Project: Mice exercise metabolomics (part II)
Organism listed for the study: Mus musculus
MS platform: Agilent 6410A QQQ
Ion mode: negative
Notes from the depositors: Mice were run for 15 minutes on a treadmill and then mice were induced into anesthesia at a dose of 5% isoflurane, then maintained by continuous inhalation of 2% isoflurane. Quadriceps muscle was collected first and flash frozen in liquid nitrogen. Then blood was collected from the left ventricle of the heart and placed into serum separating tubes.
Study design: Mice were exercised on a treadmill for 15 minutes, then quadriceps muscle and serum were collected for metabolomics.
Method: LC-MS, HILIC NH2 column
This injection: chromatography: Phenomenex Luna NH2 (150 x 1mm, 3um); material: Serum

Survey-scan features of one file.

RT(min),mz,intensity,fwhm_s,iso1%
8.27,774.499,1.3e3,29,-
8.27,171.137,1.1e3,14,-
8.28,628.060,3.1e3,37,-
8.28,754.077,1.6e3,33,52
8.28,106.981,1.3e3,29,-
8.30,761.492,4.3e3,34,79
8.30,999.608,3.5e3,22,77
8.30,121.030,2.0e3,11,-
8.30,939.600,1.3e3,29,-
8.30,81.954,8.9e2,26,-
8.32,937.103,4.2e3,27,-
8.33,190.055,2.0e3,8,-
8.33,1001.377,1.2e3,9,-
8.35,734.972,4.3e3,22,-
8.35,1074.603,9.4e2,37,-
8.38,178.051,8.5e2,6,-
8.40,1005.107,1.2e3,33,-
8.40,1073.109,1.1e3,40,-
8.42,283.265,2.6e3,8,-
8.43,173.119,2.7e3,11,-
8.43,1135.113,2.0e3,41,-
8.43,119.976,1.5e3,43,-
8.45,1073.607,1.7e3,39,-
8.45,197.807,1.1e3,7,-
8.45,214.142,1.1e3,12,-
8.47,283.262,2.5e3,7,-
8.47,762.498,2.1e3,38,64
8.47,1198.122,1.8e3,40,-
8.47,721.462,1.6e3,22,101
8.47,1164.077,8.5e2,22,-
8.52,912.051,2.7e3,22,-
8.53,898.074,3.6e3,21,-
8.53,539.136,2.3e3,23,21
8.53,74.025,1.6e3,16,-
8.55,1037.067,1.7e3,20,31
8.57,773.052,3.3e3,17,-
8.58,1043.074,1.0e3,22,-
8.58,763.504,9.7e2,19,-
8.58,129.090,9.7e2,50,-
8.60,722.469,2.3e3,26,74
